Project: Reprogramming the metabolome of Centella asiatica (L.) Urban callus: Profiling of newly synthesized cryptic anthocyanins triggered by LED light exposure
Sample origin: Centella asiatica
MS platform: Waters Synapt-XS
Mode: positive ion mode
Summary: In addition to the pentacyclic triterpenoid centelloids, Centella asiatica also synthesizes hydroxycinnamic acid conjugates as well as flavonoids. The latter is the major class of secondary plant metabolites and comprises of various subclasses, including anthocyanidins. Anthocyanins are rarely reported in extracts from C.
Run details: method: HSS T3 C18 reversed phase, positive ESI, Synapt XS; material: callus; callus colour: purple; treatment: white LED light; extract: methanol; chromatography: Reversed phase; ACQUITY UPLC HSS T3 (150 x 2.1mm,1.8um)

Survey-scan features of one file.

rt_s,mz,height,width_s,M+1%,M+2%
546,463.195,2.9e2,3,-,-
546,443.151,4.2e2,3,-,-
546,407.220,2.8e2,4,29,-
547,460.179,3.7e2,3,42,-
547,377.177,2.5e2,2,-,-
547,247.188,2.3e2,3,-,-
547,410.232,2.2e2,1,-,-
547,194.130,2.2e2,4,-,-
547,364.294,2.4e2,3,-,-
548,280.117,3.4e2,14,-,-
548,364.215,3.8e2,3,25,-
548,452.243,2.4e2,3,-,-
548,445.163,2.4e2,3,-,-
548,452.252,2.2e2,3,-,-
549,393.182,5.4e2,3,-,-
549,318.115,7.5e2,3,-,-
549,405.207,6.8e2,5,-,-
549,467.150,2.5e2,3,-,-
549,508.166,2.8e2,2,-,-
549,279.185,2.2e2,3,-,-
550,445.200,7.2e2,3,-,-
550,404.213,4.3e2,3,-,-
550,191.007,2.9e2,9,-,-
550,403.172,2.8e2,1,-,-
550,227.154,2.9e2,2,-,-
550,403.152,5.7e2,2,-,-
550,398.195,5.6e2,2,-,-
550,181.146,2.8e2,3,-,-
551,354.311,2.2e2,1,-,-
551,425.230,2.3e2,2,-,-
551,874.356,2.2e2,1,53,-
551,227.158,2.2e2,1,-,-
551,490.230,3.3e2,4,32,-
551,879.327,2.5e2,3,44,-
552,375.138,2.5e2,2,-,-
552,261.140,2.4e2,1,-,-
552,467.130,5.4e2,3,-,-
553,440.243,3.4e2,2,-,-
553,497.150,2.6e2,2,-,-
553,249.080,5.8e2,5,-,-
